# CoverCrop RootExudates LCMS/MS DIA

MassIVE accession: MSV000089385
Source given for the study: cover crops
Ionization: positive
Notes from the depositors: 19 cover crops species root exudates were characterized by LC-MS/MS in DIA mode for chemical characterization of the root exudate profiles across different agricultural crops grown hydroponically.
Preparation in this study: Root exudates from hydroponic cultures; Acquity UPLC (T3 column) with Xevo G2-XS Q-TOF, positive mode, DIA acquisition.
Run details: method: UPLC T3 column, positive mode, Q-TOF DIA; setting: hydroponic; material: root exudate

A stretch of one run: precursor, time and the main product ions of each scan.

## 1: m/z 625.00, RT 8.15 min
<pre>
105.070 = 5
121.102 = 5
147.081 = 6
177.127 = 5
187.075 = 16
201.047 = 6
205.122 = 6
211.112 = 18
227.106 = 6
271.207 = 18
279.094 = 6
281.189 = 5
283.170 = 26
296.201 = 20
297.184 = 5
297.200 = 5
299.201 = 51
300.204 = 11
302.285 = 7
314.284 = 11
317.212 = 7
323.162 = 26
324.166 = 5
326.285 = 6
331.130 = 5
335.219 = 5
345.146 = 6
378.279 = 47
379.281 = 13
391.245 = 5
397.199 = 8
409.184 = 7
411.199 = 100
412.203 = 19
561.359 = 6
595.343 = 5
</pre>

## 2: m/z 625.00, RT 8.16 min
<pre>
84.960 = 5
91.055 = 5
105.070 = 5
109.102 = 5
147.081 = 6
187.075 = 8
201.047 = 7
205.122 = 5
211.112 = 20
270.222 = 5
271.207 = 18
279.093 = 7
281.190 = 6
283.169 = 15
296.201 = 13
299.201 = 56
300.204 = 11
302.285 = 7
314.284 = 13
317.211 = 7
323.162 = 13
326.283 = 6
335.218 = 6
378.279 = 33
379.281 = 9
391.243 = 6
397.199 = 9
399.199 = 7
409.183 = 7
411.199 = 100
412.203 = 19
463.268 = 5
481.286 = 6
507.292 = 5
561.357 = 7
595.343 = 7
</pre>

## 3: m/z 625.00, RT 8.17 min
<pre>
84.960 = 6
121.101 = 6
147.081 = 7
201.047 = 8
211.112 = 22
271.207 = 15
279.094 = 8
281.189 = 6
283.170 = 9
296.202 = 8
297.185 = 6
299.200 = 55
300.204 = 11
300.269 = 6
302.284 = 9
314.284 = 13
316.299 = 6
317.210 = 7
321.202 = 6
323.161 = 7
326.284 = 8
327.143 = 7
333.203 = 7
335.218 = 8
378.279 = 18
379.281 = 6
391.245 = 7
397.200 = 8
399.199 = 9
409.185 = 6
411.199 = 100
412.202 = 19
463.268 = 6
481.285 = 9
561.357 = 7
595.343 = 7
</pre>

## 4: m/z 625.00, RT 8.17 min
<pre>
84.959 = 7
107.086 = 7
121.101 = 7
201.047 = 7
207.066 = 7
211.112 = 24
271.207 = 11
279.094 = 8
281.190 = 7
283.169 = 6
291.194 = 7
297.184 = 7
299.201 = 49
300.205 = 10
302.284 = 9
312.268 = 6
314.285 = 16
316.300 = 9
326.284 = 9
327.143 = 7
333.203 = 8
335.219 = 9
378.279 = 10
391.247 = 6
399.199 = 10
409.185 = 7
411.199 = 100
412.203 = 21
421.257 = 6
423.202 = 6
463.269 = 7
477.282 = 7
481.287 = 13
495.272 = 7
561.360 = 7
595.343 = 7
</pre>

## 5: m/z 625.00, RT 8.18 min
<pre>
84.960 = 9
91.055 = 7
107.086 = 8
163.112 = 7
201.047 = 9
207.067 = 8
211.112 = 28
267.176 = 8
279.094 = 10
281.190 = 9
297.185 = 8
299.200 = 41
300.204 = 9
302.284 = 10
312.270 = 7
314.285 = 18
316.301 = 11
321.201 = 8
326.285 = 11
333.204 = 8
335.218 = 10
367.191 = 10
391.210 = 9
391.246 = 8
399.199 = 9
409.184 = 8
411.199 = 100
412.203 = 20
421.258 = 8
423.199 = 7
433.257 = 7
449.256 = 7
463.267 = 8
477.281 = 8
481.287 = 14
495.271 = 7
</pre>

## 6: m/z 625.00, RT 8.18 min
<pre>
84.960 = 10
91.054 = 9
107.086 = 9
109.102 = 8
123.081 = 8
201.046 = 11
207.065 = 9
211.112 = 32
267.176 = 11
279.093 = 12
279.177 = 9
281.190 = 10
283.169 = 10
295.166 = 9
297.183 = 9
299.201 = 42
300.269 = 9
302.284 = 13
312.268 = 9
314.284 = 23
316.301 = 11
326.284 = 12
333.203 = 9
335.218 = 10
350.174 = 9
367.189 = 13
391.207 = 9
407.241 = 9
411.199 = 100
412.203 = 19
421.256 = 11
423.200 = 9
477.282 = 9
481.286 = 15
485.250 = 11
491.295 = 9
</pre>

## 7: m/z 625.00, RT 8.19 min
<pre>
84.960 = 13
91.054 = 10
201.047 = 14
207.067 = 11
211.111 = 39
227.107 = 11
267.175 = 10
279.094 = 14
281.190 = 13
282.222 = 10
283.170 = 15
295.165 = 10
299.200 = 43
300.269 = 11
302.284 = 15
312.268 = 10
314.284 = 28
326.284 = 15
333.205 = 11
335.219 = 11
350.173 = 17
367.190 = 16
377.228 = 10
391.212 = 14
391.245 = 12
401.172 = 12
409.183 = 11
411.199 = 100
412.203 = 20
421.256 = 13
423.201 = 11
433.257 = 10
463.264 = 10
481.286 = 14
485.250 = 18
507.288 = 10
</pre>

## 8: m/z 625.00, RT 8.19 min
<pre>
84.960 = 14
91.054 = 18
119.086 = 12
165.069 = 13
197.096 = 12
201.047 = 13
211.112 = 44
227.107 = 16
279.094 = 17
281.192 = 13
283.170 = 20
297.184 = 14
299.201 = 49
302.284 = 16
304.299 = 13
314.285 = 33
323.163 = 21
326.285 = 17
333.147 = 21
333.204 = 13
335.219 = 12
350.174 = 28
367.190 = 12
391.245 = 17
401.174 = 23
409.186 = 13
411.199 = 100
412.202 = 20
421.256 = 13
423.201 = 16
433.255 = 14
463.268 = 13
481.285 = 14
485.251 = 22
493.272 = 13
507.289 = 16
</pre>

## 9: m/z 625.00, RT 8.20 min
<pre>
84.960 = 16
91.055 = 42
115.055 = 14
152.062 = 15
165.070 = 15
195.081 = 17
197.096 = 15
201.047 = 14
211.112 = 47
212.238 = 30
227.107 = 20
241.087 = 13
265.159 = 14
279.095 = 15
281.190 = 14
283.170 = 24
297.186 = 13
299.201 = 49
302.284 = 17
304.300 = 56
305.304 = 13
314.284 = 33
323.162 = 39
326.284 = 17
333.147 = 33
333.203 = 14
350.173 = 28
391.245 = 15
401.173 = 34
411.199 = 100
412.204 = 20
421.257 = 13
423.200 = 14
463.267 = 15
485.251 = 17
507.280 = 17
</pre>

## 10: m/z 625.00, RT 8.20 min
<pre>
84.960 = 13
91.054 = 56
119.086 = 10
128.063 = 10
152.063 = 15
165.071 = 15
195.081 = 16
197.096 = 14
201.047 = 12
211.112 = 42
212.238 = 50
213.091 = 10
227.107 = 20
241.087 = 13
265.158 = 15
279.094 = 13
279.174 = 10
283.169 = 21
299.201 = 40
302.285 = 13
304.300 = 100
305.304 = 21
314.284 = 25
323.163 = 50
324.166 = 11
326.285 = 15
328.301 = 11
333.147 = 30
333.203 = 11
350.174 = 16
353.173 = 11
391.244 = 13
401.173 = 29
411.199 = 83
412.203 = 16
507.283 = 17
</pre>

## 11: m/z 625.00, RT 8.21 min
<pre>
84.960 = 9
91.055 = 56
119.086 = 8
152.062 = 9
165.070 = 10
195.082 = 11
197.096 = 9
201.047 = 9
211.112 = 29
212.238 = 51
213.092 = 8
213.241 = 8
227.107 = 15
241.086 = 8
265.159 = 13
279.094 = 10
281.190 = 8
282.222 = 8
283.169 = 15
296.201 = 18
299.201 = 30
302.285 = 10
304.300 = 100
305.304 = 21
314.284 = 19
323.163 = 42
326.284 = 10
328.300 = 8
333.148 = 20
337.235 = 8
353.174 = 8
391.245 = 10
401.173 = 19
411.199 = 62
412.203 = 11
463.269 = 8
</pre>

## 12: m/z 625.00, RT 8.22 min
<pre>
84.960 = 8
91.055 = 55
119.086 = 11
152.063 = 8
165.071 = 9
195.082 = 7
201.048 = 8
211.112 = 30
212.238 = 52
227.107 = 11
265.159 = 12
279.094 = 8
281.190 = 9
282.222 = 8
283.170 = 11
296.202 = 32
297.195 = 13
299.201 = 27
302.285 = 10
304.300 = 100
305.304 = 22
314.284 = 18
323.163 = 39
326.284 = 11
328.300 = 8
333.147 = 13
333.203 = 8
337.175 = 10
337.234 = 8
353.173 = 7
391.246 = 8
401.174 = 14
411.199 = 66
412.204 = 12
437.195 = 14
493.271 = 7
</pre>

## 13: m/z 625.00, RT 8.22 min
<pre>
84.960 = 12
91.055 = 55
119.086 = 16
152.062 = 10
165.071 = 9
201.047 = 12
211.112 = 40
212.238 = 51
227.107 = 11
265.160 = 13
279.094 = 13
281.191 = 10
282.222 = 10
283.170 = 13
296.201 = 63
297.201 = 15
299.201 = 38
302.285 = 13
304.301 = 98
305.304 = 22
314.285 = 24
323.163 = 38
326.285 = 14
328.300 = 10
333.147 = 10
333.202 = 11
335.220 = 9
337.178 = 34
391.245 = 11
401.174 = 13
411.200 = 100
412.203 = 20
437.195 = 34
441.226 = 12
463.269 = 11
507.289 = 11
</pre>

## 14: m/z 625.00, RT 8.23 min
<pre>
84.960 = 11
91.054 = 34
119.086 = 17
201.047 = 12
211.112 = 39
212.238 = 26
213.092 = 9
279.094 = 11
279.178 = 9
281.186 = 12
282.221 = 10
296.202 = 77
297.198 = 26
299.202 = 37
300.270 = 9
302.284 = 11
304.301 = 55
305.304 = 11
314.285 = 23
323.163 = 22
326.285 = 12
328.300 = 10
333.205 = 11
335.221 = 10
337.178 = 55
338.182 = 11
339.184 = 9
391.245 = 11
401.174 = 11
411.199 = 100
412.203 = 21
437.194 = 40
438.198 = 9
441.225 = 22
463.265 = 9
477.281 = 9
</pre>

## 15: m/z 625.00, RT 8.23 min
<pre>
84.960 = 9
91.055 = 19
105.071 = 8
119.086 = 16
199.113 = 8
201.047 = 10
211.112 = 39
212.238 = 11
213.092 = 11
279.094 = 11
279.173 = 10
281.187 = 12
282.221 = 10
296.201 = 73
297.197 = 25
299.201 = 35
302.284 = 10
304.300 = 22
314.284 = 23
323.161 = 9
326.285 = 12
328.300 = 8
333.203 = 9
337.178 = 74
338.181 = 14
339.182 = 13
391.246 = 8
401.173 = 9
411.199 = 100
412.203 = 20
437.194 = 36
438.197 = 9
441.225 = 33
463.267 = 10
477.278 = 8
529.280 = 9
</pre>

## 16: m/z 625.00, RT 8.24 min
<pre>
84.960 = 9
91.055 = 14
105.070 = 9
119.086 = 15
199.112 = 9
201.048 = 11
211.112 = 39
213.091 = 13
279.095 = 11
279.175 = 10
281.185 = 10
282.221 = 8
290.286 = 9
296.202 = 67
297.196 = 27
299.201 = 35
302.284 = 10
304.301 = 11
314.284 = 22
316.300 = 9
326.286 = 12
333.204 = 9
337.178 = 87
338.181 = 18
339.182 = 17
351.208 = 9
391.246 = 9
401.174 = 10
411.200 = 100
412.204 = 19
437.194 = 27
441.225 = 37
442.228 = 9
463.266 = 10
507.294 = 8
529.277 = 15
</pre>

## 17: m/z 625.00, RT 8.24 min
<pre>
84.960 = 11
91.055 = 12
105.071 = 12
119.086 = 14
165.072 = 10
199.112 = 10
201.048 = 13
211.112 = 48
213.091 = 12
279.095 = 14
279.174 = 10
281.188 = 14
290.285 = 16
291.194 = 10
296.202 = 65
297.194 = 28
299.201 = 40
302.285 = 12
314.285 = 25
326.285 = 12
333.205 = 10
335.220 = 10
337.105 = 15
337.178 = 92
338.181 = 18
339.181 = 21
351.206 = 11
391.244 = 11
411.200 = 100
412.204 = 20
437.195 = 18
441.225 = 38
447.271 = 10
463.268 = 12
477.282 = 10
529.277 = 26
</pre>

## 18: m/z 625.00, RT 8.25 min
<pre>
84.960 = 12
91.055 = 11
105.071 = 12
107.086 = 10
119.086 = 12
145.102 = 10
165.069 = 10
201.047 = 14
211.112 = 51
213.092 = 11
225.129 = 10
279.094 = 16
279.174 = 11
281.188 = 14
290.284 = 21
291.193 = 10
296.202 = 50
297.190 = 25
299.201 = 43
302.284 = 11
314.284 = 27
316.300 = 11
326.284 = 13
333.203 = 12
337.105 = 25
337.177 = 69
338.181 = 13
339.179 = 16
351.206 = 11
391.246 = 11
411.200 = 100
412.203 = 19
437.195 = 10
441.225 = 29
463.267 = 11
529.276 = 27
</pre>

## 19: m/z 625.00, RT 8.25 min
<pre>
84.960 = 12
91.055 = 12
105.070 = 11
119.086 = 10
165.070 = 11
197.097 = 15
201.047 = 14
211.112 = 57
225.127 = 10
269.191 = 11
279.095 = 14
279.174 = 11
281.189 = 15
290.285 = 17
291.194 = 11
296.202 = 36
297.189 = 29
299.200 = 46
302.284 = 10
314.284 = 25
316.301 = 10
326.285 = 13
328.300 = 11
333.204 = 11
335.163 = 22
335.219 = 10
337.105 = 31
337.177 = 42
339.182 = 16
391.243 = 12
411.200 = 100
412.203 = 20
433.258 = 10
441.225 = 17
447.270 = 11
529.276 = 21
</pre>

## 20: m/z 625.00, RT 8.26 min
<pre>
84.960 = 11
91.055 = 10
105.070 = 11
152.062 = 12
153.070 = 10
165.070 = 10
197.097 = 31
201.048 = 13
211.112 = 51
225.092 = 22
227.107 = 12
269.190 = 17
279.094 = 14
281.192 = 13
290.284 = 10
295.169 = 10
296.202 = 25
297.187 = 32
299.201 = 45
302.284 = 11
314.285 = 24
316.301 = 11
326.284 = 14
328.301 = 12
335.162 = 61
335.218 = 10
336.165 = 13
337.105 = 28
337.177 = 23
339.181 = 10
391.245 = 12
411.200 = 100
412.203 = 19
447.268 = 10
477.282 = 10
529.278 = 14
</pre>

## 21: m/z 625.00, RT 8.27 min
<pre>
84.960 = 8
109.102 = 7
115.054 = 7
152.062 = 11
153.070 = 11
165.070 = 10
197.096 = 45
198.102 = 9
201.047 = 7
211.112 = 36
225.091 = 34
227.106 = 12
269.191 = 19
279.094 = 9
279.175 = 7
281.187 = 8
295.169 = 9
296.200 = 11
297.186 = 29
299.201 = 32
302.285 = 8
314.284 = 16
316.300 = 7
326.284 = 9
328.300 = 10
335.162 = 100
335.218 = 7
336.166 = 21
337.106 = 14
337.174 = 11
391.244 = 9
401.174 = 9
411.200 = 69
412.204 = 14
447.272 = 7
477.281 = 7
</pre>

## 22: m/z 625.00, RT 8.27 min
<pre>
84.960 = 4
152.063 = 8
153.070 = 8
154.077 = 5
165.070 = 6
169.100 = 5
195.116 = 4
197.096 = 43
198.100 = 7
201.047 = 4
211.112 = 21
225.092 = 32
226.095 = 5
227.107 = 9
269.191 = 13
279.095 = 5
281.191 = 5
295.170 = 6
296.201 = 5
297.186 = 20
299.201 = 18
302.286 = 4
314.285 = 9
326.285 = 5
328.300 = 5
335.162 = 100
336.166 = 21
337.173 = 6
337.235 = 4
348.174 = 5
357.144 = 5
391.245 = 6
401.173 = 7
411.200 = 34
412.204 = 6
477.282 = 4
</pre>

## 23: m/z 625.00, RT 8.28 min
<pre>
152.062 = 7
153.070 = 7
154.078 = 5
165.071 = 5
197.097 = 41
198.100 = 7
211.112 = 16
225.092 = 32
226.095 = 5
227.107 = 7
269.191 = 12
295.169 = 6
297.186 = 17
299.201 = 14
314.284 = 6
328.300 = 4
335.162 = 100
336.166 = 21
337.173 = 5
348.173 = 5
357.144 = 5
391.246 = 5
401.173 = 7
411.201 = 19
412.206 = 4
</pre>

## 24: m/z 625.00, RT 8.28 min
<pre>
152.062 = 7
153.069 = 7
154.077 = 5
165.070 = 5
195.117 = 4
197.096 = 41
198.101 = 6
211.112 = 15
225.091 = 32
226.095 = 5
227.107 = 8
269.191 = 13
295.169 = 6
297.186 = 18
299.201 = 13
314.284 = 5
328.300 = 4
335.162 = 100
336.166 = 20
337.174 = 5
348.173 = 6
357.144 = 5
391.246 = 4
401.173 = 6
411.201 = 13
573.304 = 4
</pre>

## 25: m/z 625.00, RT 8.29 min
<pre>
152.062 = 8
153.069 = 7
154.077 = 5
165.070 = 6
169.100 = 4
195.117 = 5
197.096 = 43
198.101 = 7
211.112 = 20
213.091 = 4
225.091 = 32
226.094 = 5
227.107 = 10
269.190 = 17
281.191 = 4
295.169 = 6
295.208 = 4
297.186 = 22
298.188 = 4
299.200 = 17
314.285 = 7
326.284 = 5
328.300 = 5
335.162 = 100
336.166 = 20
337.173 = 7
348.173 = 6
357.144 = 5
391.246 = 5
401.173 = 6
411.203 = 13
485.251 = 8
573.303 = 9
622.424 = 5
</pre>

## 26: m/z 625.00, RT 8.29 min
<pre>
152.062 = 9
153.069 = 9
165.071 = 9
169.100 = 6
195.117 = 7
197.097 = 42
198.101 = 8
201.047 = 6
211.112 = 27
213.092 = 6
225.092 = 32
227.107 = 15
269.191 = 24
279.095 = 8
279.175 = 6
281.192 = 7
295.168 = 7
295.206 = 12
297.186 = 33
298.189 = 7
299.201 = 27
314.285 = 9
326.285 = 8
328.300 = 9
335.162 = 100
335.217 = 7
336.166 = 19
337.176 = 12
348.174 = 9
391.245 = 7
411.203 = 17
485.251 = 23
486.255 = 6
573.304 = 18
574.309 = 6
622.425 = 8
</pre>

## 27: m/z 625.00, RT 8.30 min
<pre>
84.960 = 11
152.062 = 14
153.069 = 14
165.070 = 13
195.117 = 13
197.096 = 44
199.113 = 11
201.048 = 12
211.112 = 52
225.092 = 32
225.127 = 13
227.107 = 25
269.191 = 40
279.094 = 11
279.174 = 11
281.190 = 14
295.207 = 35
296.206 = 13
297.186 = 59
298.188 = 12
299.201 = 54
314.285 = 19
326.286 = 15
328.299 = 16
335.162 = 100
335.218 = 16
336.166 = 19
337.176 = 24
391.246 = 12
411.201 = 35
485.251 = 71
486.255 = 19
497.238 = 14
573.303 = 36
574.307 = 11
622.424 = 14
</pre>

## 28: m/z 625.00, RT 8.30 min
<pre>
84.960 = 13
105.071 = 13
152.062 = 14
153.069 = 12
165.071 = 17
195.116 = 14
197.097 = 30
201.047 = 12
211.112 = 67
225.091 = 17
225.129 = 18
227.107 = 26
269.191 = 43
279.094 = 13
279.174 = 16
281.189 = 17
295.206 = 48
296.207 = 16
297.186 = 62
299.201 = 70
300.204 = 15
314.284 = 22
326.285 = 19
328.300 = 19
335.163 = 53
335.219 = 21
337.178 = 30
377.228 = 13
391.245 = 15
411.200 = 50
447.273 = 12
485.251 = 100
486.255 = 24
497.237 = 17
573.304 = 33
622.425 = 12
</pre>

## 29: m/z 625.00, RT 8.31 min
<pre>
84.960 = 15
105.071 = 15
152.063 = 15
165.070 = 18
195.115 = 14
197.097 = 20
201.046 = 14
211.112 = 79
212.115 = 16
225.127 = 21
227.107 = 27
269.190 = 39
279.094 = 16
279.176 = 17
281.190 = 21
295.206 = 52
296.206 = 16
297.185 = 58
299.201 = 94
300.205 = 19
302.286 = 14
314.285 = 27
326.284 = 24
328.300 = 23
335.162 = 25
335.219 = 28
337.177 = 32
377.227 = 14
391.245 = 16
411.200 = 62
447.270 = 16
465.281 = 14
485.251 = 100
486.255 = 26
497.237 = 22
573.304 = 24
</pre>

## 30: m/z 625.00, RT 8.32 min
<pre>
84.960 = 13
91.055 = 14
105.071 = 13
152.063 = 13
165.070 = 16
197.096 = 13
201.047 = 15
211.112 = 80
212.117 = 14
225.127 = 21
227.107 = 16
269.191 = 26
279.095 = 16
281.191 = 22
295.206 = 36
296.207 = 14
297.186 = 44
299.201 = 100
300.205 = 20
314.284 = 27
316.301 = 14
326.285 = 24
328.300 = 22
335.220 = 25
337.178 = 29
377.230 = 13
391.246 = 17
411.200 = 49
433.258 = 13
447.273 = 14
463.269 = 13
465.282 = 15
485.252 = 65
486.255 = 15
497.236 = 19
573.305 = 12
</pre>

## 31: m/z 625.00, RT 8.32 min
<pre>
84.960 = 11
105.070 = 9
119.086 = 9
128.062 = 9
152.063 = 11
165.070 = 12
199.112 = 11
201.047 = 12
207.068 = 10
211.112 = 71
212.116 = 11
225.127 = 21
227.108 = 12
233.119 = 13
269.191 = 18
279.094 = 13
281.190 = 24
282.221 = 9
295.207 = 19
297.186 = 29
299.201 = 100
300.204 = 23
314.285 = 21
316.300 = 11
326.284 = 17
328.300 = 16
333.205 = 9
335.218 = 17
337.178 = 18
391.245 = 15
407.240 = 9
411.199 = 32
465.281 = 11
485.252 = 26
497.237 = 16
617.329 = 9
</pre>

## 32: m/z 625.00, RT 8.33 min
<pre>
84.960 = 9
105.070 = 7
152.063 = 8
153.069 = 7
165.071 = 9
199.112 = 9
201.047 = 8
207.066 = 8
211.112 = 62
212.115 = 10
225.128 = 19
233.118 = 10
269.191 = 9
279.094 = 10
281.190 = 22
295.206 = 7
297.186 = 16
299.201 = 100
300.204 = 21
314.284 = 15
316.299 = 8
319.225 = 7
326.284 = 12
328.300 = 12
335.219 = 10
337.178 = 9
381.261 = 8
391.246 = 12
407.241 = 7
411.201 = 17
447.272 = 7
465.281 = 9
477.281 = 7
485.251 = 8
497.236 = 12
617.329 = 15
</pre>

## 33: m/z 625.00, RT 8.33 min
<pre>
84.960 = 6
109.101 = 5
152.062 = 8
153.070 = 5
165.070 = 7
196.088 = 6
197.096 = 5
199.113 = 8
201.047 = 7
207.067 = 6
210.089 = 5
211.112 = 60
212.116 = 11
225.128 = 19
233.118 = 6
279.093 = 8
281.190 = 21
297.186 = 9
299.201 = 100
300.204 = 21
302.285 = 5
314.284 = 11
316.299 = 6
319.225 = 6
326.285 = 9
328.300 = 9
335.219 = 6
381.262 = 7
391.246 = 9
407.240 = 6
411.202 = 10
447.271 = 6
465.280 = 6
497.237 = 8
617.330 = 21
618.333 = 7
</pre>

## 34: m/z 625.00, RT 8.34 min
<pre>
84.960 = 5
152.062 = 6
153.069 = 4
165.071 = 6
196.089 = 6
197.095 = 5
199.112 = 7
201.047 = 5
207.066 = 6
207.116 = 4
210.090 = 4
211.112 = 59
212.116 = 11
213.126 = 5
225.128 = 19
279.094 = 6
281.190 = 21
290.285 = 5
297.186 = 7
299.201 = 100
300.204 = 21
314.284 = 8
316.300 = 5
326.284 = 6
328.299 = 8
335.219 = 5
381.261 = 5
391.246 = 8
411.203 = 7
447.271 = 4
465.284 = 5
477.280 = 4
497.237 = 8
529.280 = 7
617.330 = 25
618.333 = 8
</pre>

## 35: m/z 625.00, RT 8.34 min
<pre>
84.960 = 5
152.063 = 6
153.069 = 4
165.071 = 6
196.089 = 7
197.095 = 5
199.112 = 6
201.047 = 5
207.066 = 5
207.115 = 4
211.112 = 58
212.116 = 10
213.126 = 5
225.128 = 19
279.093 = 6
279.176 = 4
281.191 = 21
290.285 = 5
297.185 = 4
299.201 = 100
300.204 = 21
314.285 = 8
316.300 = 4
326.285 = 6
328.300 = 7
391.246 = 7
411.203 = 6
497.238 = 9
529.277 = 16
530.281 = 4
617.330 = 23
618.334 = 8
</pre>

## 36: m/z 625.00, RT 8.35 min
<pre>
84.960 = 5
105.070 = 5
152.062 = 6
153.069 = 5
165.070 = 6
196.089 = 7
197.095 = 4
199.112 = 6
201.047 = 6
207.067 = 7
210.090 = 7
211.112 = 60
212.115 = 10
213.126 = 5
225.128 = 19
279.094 = 7
281.191 = 22
290.285 = 5
297.185 = 5
299.201 = 100
300.204 = 20
302.285 = 4
314.285 = 8
316.300 = 4
326.284 = 6
328.300 = 8
391.245 = 8
411.203 = 5
463.271 = 5
465.283 = 4
497.236 = 13
507.295 = 5
529.277 = 33
530.281 = 10
617.329 = 21
618.334 = 7
</pre>

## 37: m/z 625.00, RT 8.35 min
<pre>
84.960 = 7
152.062 = 7
165.070 = 6
196.089 = 8
199.113 = 7
201.047 = 6
207.066 = 7
210.090 = 12
211.112 = 65
212.116 = 11
223.110 = 6
225.128 = 19
279.094 = 8
280.206 = 6
281.191 = 23
282.222 = 5
299.201 = 100
300.204 = 20
302.286 = 6
314.285 = 11
316.301 = 5
326.285 = 8
328.300 = 11
335.219 = 6
391.245 = 10
411.202 = 6
447.271 = 6
465.283 = 6
481.278 = 7
497.237 = 21
507.294 = 6
529.277 = 65
530.281 = 18
531.287 = 5
617.331 = 17
618.334 = 6
</pre>

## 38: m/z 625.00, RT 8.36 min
<pre>
84.960 = 9
105.070 = 8
109.102 = 8
165.071 = 7
201.047 = 9
207.067 = 9
210.089 = 17
211.112 = 69
212.115 = 11
225.127 = 17
279.094 = 10
280.206 = 8
281.191 = 24
299.201 = 95
300.205 = 19
300.288 = 11
302.284 = 8
314.284 = 15
316.300 = 8
326.285 = 11
327.168 = 9
328.301 = 15
335.220 = 7
339.186 = 9
391.246 = 12
397.184 = 10
411.201 = 9
447.271 = 8
465.281 = 9
481.277 = 8
497.237 = 32
507.298 = 10
529.277 = 100
530.281 = 29
531.286 = 8
617.329 = 11
</pre>

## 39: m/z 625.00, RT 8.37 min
<pre>
84.960 = 11
95.086 = 10
109.102 = 10
201.048 = 13
207.066 = 10
210.088 = 17
211.111 = 60
212.116 = 9
223.110 = 10
225.128 = 12
279.094 = 13
280.206 = 10
281.192 = 19
297.186 = 12
299.201 = 69
300.204 = 15
300.287 = 16
302.285 = 11
314.285 = 19
316.300 = 11
326.285 = 13
327.168 = 19
328.301 = 18
335.220 = 10
337.177 = 15
391.245 = 14
397.184 = 18
411.200 = 10
447.272 = 9
465.280 = 13
481.276 = 10
491.299 = 10
497.237 = 39
507.295 = 11
529.278 = 100
530.280 = 29
</pre>

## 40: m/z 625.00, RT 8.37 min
<pre>
84.960 = 17
95.086 = 15
105.071 = 16
109.101 = 15
119.086 = 14
121.101 = 14
201.046 = 17
207.066 = 15
210.089 = 23
211.111 = 77
223.109 = 14
228.233 = 16
279.094 = 19
281.191 = 20
294.189 = 16
297.185 = 24
299.201 = 63
300.288 = 21
302.285 = 14
314.285 = 28
315.196 = 30
316.299 = 16
326.285 = 20
327.168 = 40
328.300 = 26
335.220 = 16
337.178 = 54
339.186 = 18
391.247 = 19
397.184 = 37
465.280 = 16
481.280 = 16
491.300 = 15
497.237 = 50
529.278 = 100
530.282 = 27
</pre>
